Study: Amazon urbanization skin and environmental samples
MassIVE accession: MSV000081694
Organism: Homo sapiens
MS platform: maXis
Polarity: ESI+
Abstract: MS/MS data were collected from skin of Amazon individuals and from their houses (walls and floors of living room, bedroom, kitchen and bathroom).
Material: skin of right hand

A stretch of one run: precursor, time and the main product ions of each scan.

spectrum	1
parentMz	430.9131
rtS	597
MZ	Height (%)
429.3237	8
429.2382	8
429.2097	8
400.2910	8
311.2939	15
295.9418	9
294.9391	11
229.0213	8
227.9545	12
226.9493	100
217.0744	9
162.0640	7
158.9648	40
90.9765	37
END

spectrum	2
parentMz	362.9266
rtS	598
MZ	Height (%)
361.2296	14
361.1570	25
347.3072	14
345.2060	13
317.2679	12
296.1436	14
291.1154	13
262.1104	16
249.1395	13
226.9518	100
195.1169	15
175.1183	17
158.9631	63
90.9763	36
END

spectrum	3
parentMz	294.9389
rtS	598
MZ	Height (%)
268.1770	21
255.1946	22
249.1477	21
226.9528	84
226.9051	19
224.2327	20
209.1284	22
189.1126	20
186.1036	20
170.1008	24
165.1026	22
158.9642	100
153.0389	20
90.9771	78
END

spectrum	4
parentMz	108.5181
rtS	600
MZ	Height (%)
106.9640	8
106.0120	10
101.0822	5
98.8698	5
98.0143	100
97.9448	6
95.0138	8
89.9534	7
89.0075	29
87.0046	17
86.0061	18
80.9370	4
79.9403	10
77.9981	18
END

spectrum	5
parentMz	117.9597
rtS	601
MZ	Height (%)
117.9604	89
115.9688	41
113.9428	42
112.9774	71
112.9571	49
111.9683	41
110.9817	38
109.9637	45
108.9609	100
107.9408	36
100.9618	56
99.9342	41
98.9615	62
98.0137	44
END
